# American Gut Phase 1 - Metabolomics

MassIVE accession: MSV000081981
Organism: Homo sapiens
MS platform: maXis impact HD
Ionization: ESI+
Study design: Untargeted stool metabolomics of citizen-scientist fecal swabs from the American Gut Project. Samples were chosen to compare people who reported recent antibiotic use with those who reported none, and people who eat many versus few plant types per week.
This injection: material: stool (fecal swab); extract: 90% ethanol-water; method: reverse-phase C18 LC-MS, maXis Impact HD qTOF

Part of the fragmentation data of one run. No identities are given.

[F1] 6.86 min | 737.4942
- Big peaks: 735.4873
- Mid-size peaks: 737.4937

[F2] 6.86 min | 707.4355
- Big peaks: 705.4401; 707.4339
- Mid-size peaks: 647.4344
- Small peaks: 255.2311; 424.9179; 648.4201

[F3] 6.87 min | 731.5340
- Big peaks: 255.2322
- Mid-size peaks: 256.2354; 713.5043; 731.5349
- Small peaks: 89.0594; 133.0857; 177.1120; 714.5071

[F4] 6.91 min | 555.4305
- Big peaks: 255.2320
- Mid-size peaks: 256.2357; 537.3988
- Small peaks: 89.0595; 133.0873; 257.2368; 538.4031; 555.4324

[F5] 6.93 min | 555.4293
- Big peaks: 255.2321
- Mid-size peaks: 256.2355; 537.3990; 555.4288
- Small peaks: 89.0597; 133.0856; 538.4028

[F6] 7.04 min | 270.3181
- Big peaks: 270.3159
- Mid-size peaks: 155.0725; 189.1197; 268.7475
- Small peaks: 81.0673; 208.1858; 209.0146; 225.0023; 226.0913; 228.9464; 229.2194; 233.1072

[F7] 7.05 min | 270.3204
- Big peaks: 156.9726; 215.0864; 227.1301; 233.2341

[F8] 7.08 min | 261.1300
- Big peaks: 261.1323
- Mid-size peaks: 171.9551; 243.9627
- Small peaks: 142.9358; 163.1365

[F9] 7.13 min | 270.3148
- Big peaks: 270.3114
- Mid-size peaks: 86.1014; 192.8821; 209.1168; 254.9901

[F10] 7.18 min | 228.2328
- Big peaks: 228.2342
- Mid-size peaks: 85.1012; 95.0846
- Small peaks: 81.0706; 90.9744; 130.0559; 168.9466; 182.1186; 186.9582

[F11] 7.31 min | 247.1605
- Big peaks: 124.0868
- Mid-size peaks: 125.0867; 148.0886; 205.0855; 212.1519; 229.0948; 242.8869
- Small peaks: 107.9664; 156.8898; 190.1072; 212.1290; 221.1517

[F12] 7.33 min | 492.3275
- Big peaks: 283.2636; 284.2662
- Mid-size peaks: 81.0345; 83.0857; 95.0841; 133.0852; 134.0094; 140.0969; 164.1010; 166.0895; 171.1375; 188.0943; 199.1334; 222.2278; 234.9455; 247.0489; 251.2137; 262.1545; 281.1518; 335.7758; 341.1829; 352.7467; 353.2732; 357.2724; 455.3475; 489.3268; 489.4104; 490.3043

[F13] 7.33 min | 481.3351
- Big peaks: 89.0608; 283.2616
- Mid-size peaks: 133.0858; 134.0909; 155.0975; 177.1145; 208.1272; 270.1165; 284.2655; 285.2650; 429.7467; 479.2752; 479.3341
- Small peaks: 97.0634; 175.0918; 183.1105; 221.1432; 265.1713; 283.2068; 293.2630; 299.7007; 301.1294; 347.1685; 371.2219; 417.7812; 419.3217; 459.0737; 475.2202

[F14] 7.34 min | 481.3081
- Big peaks: 283.2624; 481.3073
- Mid-size peaks: 133.0839; 284.2666
- Small peaks: 83.0829; 87.0454; 89.0598; 95.0849; 113.1280; 117.0909; 120.0792; 139.1059; 146.0946; 177.1117; 178.1163; 190.1190; 195.1251; 221.1379; 268.7102; 283.1830; 375.2936; 434.2535; 438.9130; 462.0372; 470.3034; 478.3038; 478.8076; 479.3276

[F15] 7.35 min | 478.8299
- Big peaks: 283.2614
- Mid-size peaks: 177.1113; 284.2614
- Small peaks: 87.0425; 89.0631; 90.0612; 129.0919; 131.0697; 133.0844; 144.0768; 155.0820; 221.2255; 227.2181; 232.1292; 240.1117; 267.1660; 283.3484; 296.2996; 301.0482; 327.3003; 346.2235; 406.4211; 415.1555; 459.3419; 460.2355; 471.2923; 476.8096; 477.2805

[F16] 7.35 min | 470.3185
- Big peaks: 283.2644
- Mid-size peaks: 85.0991; 105.0671; 109.0996; 115.0579; 133.0765; 173.0850; 180.0703; 195.1247; 206.1052; 236.9945; 239.2316; 240.2412; 243.1174; 284.2377; 285.2652; 333.2734; 337.1054; 343.0251; 350.1862; 351.1523; 365.1997; 375.1471; 385.7462; 427.2650; 467.5337; 468.3761; 470.3248

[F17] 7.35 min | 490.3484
- Big peaks: 283.2604; 284.2718; 488.2917; 488.7998
- Mid-size peaks: 87.0428; 89.0586; 123.1147; 124.0812; 133.0785; 135.1191; 144.0687; 162.0899; 184.9834; 199.1514; 247.2480; 283.1869; 334.1086; 373.8142; 381.0887; 421.2454; 467.2818; 473.0871; 487.3464; 487.7054; 488.3697
- Small peaks: 210.1209; 300.7757; 330.9819

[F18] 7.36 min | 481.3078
- Big peaks: 283.2630; 481.3056
- Mid-size peaks: 133.0854; 284.2665
- Small peaks: 87.0426; 89.0599; 97.0683; 131.0698; 149.0204; 166.0905; 175.1049; 177.1144; 210.1156; 239.2399; 254.1422; 259.0840; 276.1535; 297.9605; 299.9949; 377.2373; 397.2550; 452.7776; 470.3152; 478.3188; 478.5695; 478.8073; 479.2961; 479.3279

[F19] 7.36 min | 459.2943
- Big peaks: 283.2651; 457.3524; 459.2978
- Mid-size peaks: 89.0598; 133.0857; 177.1106; 239.2224; 456.2887; 456.7857; 457.3005
- Small peaks: 83.0836; 90.0638; 134.0893; 155.1008; 178.0768; 227.1503; 251.0721; 283.2204; 284.2574; 285.2581; 286.2773; 295.0918; 310.2855; 337.6980; 356.7136; 425.3380; 436.2971; 452.3568

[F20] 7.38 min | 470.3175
- Big peaks: 283.2614; 284.2650
- Mid-size peaks: 82.9462; 89.0581; 93.0699; 109.1093; 115.0703; 131.0620; 133.0883; 163.1446; 167.0332; 219.1238; 239.2325; 240.1548; 270.8987; 279.2371; 286.2848; 347.2213; 413.2459; 414.0978; 467.3697; 468.3095; 468.5298
- Small peaks: 222.1443; 282.8492; 353.1646; 359.2443; 413.3342

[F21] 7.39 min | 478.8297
- Big peaks: 283.2614; 284.2684
- Mid-size peaks: 83.0190; 89.0587; 95.0881; 135.1039; 151.1384; 174.0700; 184.9124; 189.1631; 199.1691; 210.1191; 233.0729; 239.2391; 259.0743; 316.1428; 351.7071; 379.0519; 384.7584; 398.4036; 454.1541; 470.3088; 476.2668; 476.3057; 476.7595; 477.3075
- Small peaks: 185.8890; 199.0374

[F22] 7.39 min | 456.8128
- Big peaks: 283.2602
- Mid-size peaks: 109.0989; 133.0874; 137.1318; 152.0628; 163.0274; 184.8860; 189.0420; 199.1456; 203.9660; 218.1096; 219.1079; 233.0648; 235.0943; 251.0740; 263.1349; 283.2103; 330.2381; 344.8781; 346.2207; 351.7520; 369.2314; 403.2245; 403.4091; 434.2271; 454.2927; 454.3837; 455.2706

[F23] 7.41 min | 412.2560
- Big peaks: 412.2580
- Mid-size peaks: 89.0590; 133.0850; 153.0495; 167.1404; 179.0670; 233.0677; 241.1198; 264.2592; 283.2577; 298.1926; 337.6530; 388.0010; 410.2131
- Small peaks: 82.9421; 121.0652; 135.1172; 145.0199; 181.0356; 196.0872; 211.1383; 250.0599; 322.1255; 333.0026; 338.8495; 355.2797; 365.1265; 374.8186

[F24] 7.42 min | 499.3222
- Big peaks: 499.3209
- Mid-size peaks: 133.0918; 171.1345; 210.1152; 309.1568; 327.2231; 496.8094; 497.3373
- Small peaks: 89.0613; 114.0517; 140.0731; 157.1221; 177.1154; 214.1717; 259.2495; 269.1115; 272.9198; 357.2742; 371.2335; 371.3239; 375.2850; 440.2867; 470.2319; 475.4054; 483.3356; 496.3218; 497.1961; 497.2912

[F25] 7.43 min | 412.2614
- Big peaks: 412.2610
- Mid-size peaks: 196.0885; 283.2608; 410.4715
- Small peaks: 113.1300; 133.0928; 143.0022; 161.0605; 171.0884; 172.0793; 174.0734; 189.0462; 207.0551; 218.0993; 233.0668; 248.2140; 251.0889; 277.0919; 284.2672; 293.2795; 324.7173; 346.2078; 347.1417; 353.2832; 373.2355; 379.1230; 384.2837; 410.3751

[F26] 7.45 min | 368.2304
- Big peaks: 368.2316
- Mid-size peaks: 251.0816; 321.1270; 346.2217
- Small peaks: 133.0997; 139.1103; 161.0624; 181.0981; 197.0919; 240.1100; 271.1512; 283.2509; 285.2758; 295.1043; 305.2322; 307.2657; 310.1387; 311.2869; 321.1579; 323.1270

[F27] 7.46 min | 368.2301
- Big peaks: 368.2314
- Mid-size peaks: 175.0822; 196.0661; 207.0534; 283.2617
- Small peaks: 86.0936; 121.0663; 129.0850; 138.9767; 161.0632; 167.1064; 174.0679; 189.0415; 205.0929; 206.9246; 218.0970; 235.1125; 236.0921; 241.1170; 251.0831; 252.1921; 261.2398; 284.8203; 315.7142; 323.2621; 339.2113; 347.1432; 365.1496

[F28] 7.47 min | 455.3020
- Big peaks: 455.2961
- Mid-size peaks: 133.0848; 137.1296; 154.0879; 313.2113; 343.0986; 352.2984; 453.3287
- Small peaks: 89.0562; 95.0886; 125.0239; 133.1069; 146.9086; 178.9260; 198.9283; 205.0900; 217.0905; 218.9649; 240.0892; 252.1261; 277.8368; 286.0032; 334.2924; 359.2199; 408.8858; 410.1986; 412.3044; 421.1201

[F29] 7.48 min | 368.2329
- Big peaks: 368.2325
- Mid-size peaks: 174.0700; 196.0894
- Small peaks: 109.1030; 145.0159; 152.0594; 161.0663; 163.0282; 165.0934; 180.0748; 184.8848; 207.0575; 215.1747; 227.0080; 227.0963; 240.1096; 249.1169; 251.0837; 277.1099; 283.2771; 284.2759; 297.3347; 302.1967; 303.1040; 322.1292; 346.2148; 348.7950; 349.2633

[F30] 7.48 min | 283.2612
- Big peaks: 283.2600
- Mid-size peaks: 83.0495; 109.0997; 171.1395; 234.2356; 237.8844
- Small peaks: 111.0919; 159.0768; 200.8647; 209.1883; 242.2828; 258.8979; 259.8948

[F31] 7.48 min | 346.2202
- Big peaks: 346.2192
- Mid-size peaks: 181.0334; 183.0801; 196.0855; 218.0986; 251.0752; 283.2629; 344.2482
- Small peaks: 130.0473; 141.1569; 187.0776; 227.0964; 233.0647; 247.0876; 329.1892

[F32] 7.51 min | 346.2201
- Big peaks: 346.2197
- Mid-size peaks: 161.0673; 225.0564; 233.0880; 251.0797; 283.2694
- Small peaks: 124.9871; 133.1039; 145.0217; 162.0575; 173.0937; 194.1024; 196.0830; 207.0539; 218.0923; 227.0994; 277.0903; 283.2332; 284.2663; 302.6970; 327.1753

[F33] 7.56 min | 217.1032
- Big peaks: 217.1041
- Mid-size peaks: 198.0890
- Small peaks: 115.9640; 129.0852; 153.0201; 157.9841; 163.1153; 169.9468

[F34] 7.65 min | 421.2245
- Big peaks: 113.1276; 123.0858; 123.1187; 146.9863; 149.0229; 203.0485; 216.9916; 221.0529; 227.2009; 322.1530; 334.8793; 335.9440; 339.0554; 389.1598; 401.1573; 402.2146; 405.3674; 407.3463; 419.3456

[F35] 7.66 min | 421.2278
- Big peaks: 421.2329
- Mid-size peaks: 87.0439; 146.9796; 278.0771; 321.1350
- Small peaks: 89.0568; 127.1089; 140.0678; 145.0741; 221.0564; 244.1895; 251.0875; 346.7911; 365.3331; 377.3375; 391.2726; 405.3254; 416.8996; 419.2760; 419.3131

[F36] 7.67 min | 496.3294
- Big peaks: 494.5659; 496.3310
- Mid-size peaks: 89.0620; 117.0914; 124.0803; 133.0873; 190.1111; 283.2613; 373.2042; 409.3178; 481.2834; 485.3494
- Small peaks: 97.1023; 146.0972; 151.0874; 177.1184; 192.0080; 233.2244; 247.1657; 279.1432; 282.7582; 284.2628; 286.7178; 300.2257; 301.2765; 477.3766; 494.4312; 494.4971

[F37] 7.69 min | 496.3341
- Big peaks: 494.5640; 496.3275
- Mid-size peaks: 97.1035; 98.9856; 99.0840; 108.0847; 133.0842; 145.0508; 177.1097; 177.1686; 229.0483; 232.1482; 241.2687; 248.8698; 283.2483; 373.2281; 464.3665; 474.8192; 477.3644; 491.5096; 494.2267; 494.4049
- Small peaks: 255.2281; 291.2204; 345.2433; 377.3491; 391.1516; 480.3540

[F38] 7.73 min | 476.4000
- Big peaks: 309.2763; 474.3121
- Mid-size peaks: 98.9824; 141.1453; 185.0937; 199.1276; 249.8977; 283.2650; 307.1064; 310.2769; 310.9051; 314.2745; 357.1604; 427.2157; 459.3688; 473.3415; 474.8159
- Small peaks: 102.0551; 125.0987; 234.9215; 286.8800; 325.2694; 325.7914; 327.2872; 340.9845; 405.2356; 419.2548; 460.3694

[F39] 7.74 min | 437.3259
- Big peaks: 437.3243
- Mid-size peaks: 98.9837; 435.2179
- Small peaks: 95.0870; 101.0357; 115.0678; 119.0829; 142.0921; 146.9795; 171.1205; 209.9840; 246.9987; 267.1178; 267.1700; 268.1704; 310.1852; 321.1452; 354.1907; 361.2513; 364.2087; 371.1739; 377.4087; 379.2235; 379.3148; 397.2577; 414.8472; 434.2107; 435.2822

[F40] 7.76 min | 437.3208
- Big peaks: 98.9846; 437.3213
- Mid-size peaks: 221.0547
- Small peaks: 82.0719; 85.1032; 100.9855; 132.0627; 157.1240; 180.9997; 182.0128; 203.1179; 217.1088; 229.0007; 279.2331; 283.2673; 319.0111; 321.1444; 354.7519; 355.2408; 361.2603; 377.2510; 378.1833; 394.2210; 399.3235; 426.0309; 435.1182; 435.2101; 435.3064

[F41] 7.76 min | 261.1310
- Big peaks: 261.1306
- Mid-size peaks: 217.1359; 237.1499
- Small peaks: 190.9510; 202.8844; 216.9773; 232.2577

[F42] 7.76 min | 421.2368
- Big peaks: 421.2341
- Mid-size peaks: 221.0527; 223.1149; 321.1385; 419.2806
- Small peaks: 87.0427; 89.0583; 97.1016; 121.0893; 137.0163; 146.9826; 152.0353; 152.0779; 177.1093; 179.1445; 204.0544; 227.1955; 311.2973; 336.3200; 356.7281; 359.2604; 389.2924; 407.3029; 419.1506

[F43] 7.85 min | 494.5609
- Big peaks: 494.5643
- Mid-size peaks: 103.0611; 117.0896; 133.0860; 151.0913; 178.1106; 196.0836; 207.1223; 219.2094; 227.1928; 246.1391; 283.2680; 297.2722; 337.2585; 416.3681; 429.0747; 477.3817; 491.3232
- Small peaks: 189.0502; 200.1684; 242.2823; 441.3565; 492.5644

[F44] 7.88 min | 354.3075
- Big peaks: 331.3018; 332.2972
- Mid-size peaks: 77.0027; 89.0420; 95.0156; 95.0874; 117.0730; 147.0876; 163.1237; 181.1618; 313.2923; 314.2989; 349.3073; 350.3284
- Small peaks: 79.0203; 93.0263; 113.0724; 118.0726; 129.0668; 131.0899; 139.0941; 149.0995; 229.1922; 255.1360; 295.2699; 299.1569; 321.3252; 352.3140

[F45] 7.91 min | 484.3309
- Big peaks: 311.2930
- Mid-size peaks: 90.0638; 119.9326; 147.0611; 149.0975; 173.1564; 188.1013; 210.1126; 215.0096; 234.9542; 267.2692; 306.1560; 312.1536; 312.2958; 316.2155; 349.1848; 351.7063; 383.1034; 481.2746; 481.9872; 482.3629
- Small peaks: 111.1086; 228.2496; 307.1472; 359.2499; 419.1714; 481.8203; 482.2638

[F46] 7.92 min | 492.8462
- Big peaks: 311.2935
- Mid-size peaks: 312.3022; 490.3621
- Small peaks: 89.0599; 102.0670; 120.0768; 161.0103; 166.0892; 169.9830; 171.1375; 177.1048; 189.1238; 190.0509; 218.1020; 221.1361; 227.1909; 233.0661; 243.1264; 252.1528; 267.2665; 297.2768; 313.3103; 344.7567; 350.6878; 396.8044; 429.2409; 441.0997; 484.8219

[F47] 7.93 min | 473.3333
- Big peaks: 133.0847; 311.2946
- Mid-size peaks: 89.0612; 177.1129; 227.2003; 312.2954; 420.1005; 470.7950; 471.3217; 471.3680
- Small peaks: 96.9242; 138.9034; 155.0992; 175.1062; 187.0799; 221.1431; 231.2167; 239.2664; 240.1117; 265.1633; 313.3087; 401.2103; 414.9824; 419.2339; 451.6841; 471.2058; 471.4561; 471.8008

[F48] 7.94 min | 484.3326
- Big peaks: 311.2947; 312.2992; 484.3272
- Mid-size peaks: 95.0872; 133.0824; 137.1271; 156.1806; 173.1508; 328.8456; 470.0901; 482.3567
- Small peaks: 81.0319; 97.0647; 113.0909; 126.0520; 178.1133; 237.1423; 268.1376; 312.2176; 313.2588; 377.2154; 418.7825; 433.3663; 455.3169; 481.2305; 481.2636; 482.2668

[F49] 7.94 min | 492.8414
- Big peaks: 311.2951
- Mid-size peaks: 89.0606; 109.0996; 133.0816; 139.0553; 157.1244; 169.0744; 171.1442; 183.1049; 196.0883; 206.0025; 224.8371; 232.1280; 239.0944; 240.0899; 251.0463; 267.2604; 282.1972; 311.2245; 312.2957; 343.7465; 366.1091; 385.9372; 461.2721; 476.3848; 482.2772; 489.1205; 490.0785

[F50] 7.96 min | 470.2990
- Big peaks: 311.2946; 470.3013
- Mid-size peaks: 121.0975; 133.0874; 139.0557; 161.1310; 217.1965; 218.0974; 251.0784; 258.2213; 311.2395; 352.8012; 369.1441; 390.0047; 435.1834; 459.8938; 461.2672; 462.2596; 467.5146; 467.5548; 468.3271; 468.4893
- Small peaks: 227.2014; 233.0686; 271.2644; 300.2880; 312.3044; 339.2233

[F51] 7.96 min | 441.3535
- Big peaks: 441.3584
- Mid-size peaks: 438.4974
- Small peaks: 95.0854; 107.9673; 117.0906; 130.0459; 134.9796; 166.0858; 208.1260; 217.0818; 221.0991; 227.2095; 235.1501; 261.1657; 289.0848; 291.2965; 298.1426; 308.2942; 311.2693; 311.2919; 336.1628; 351.1343; 404.2435; 438.4297; 439.2276; 439.2999; 439.3355; 439.7802
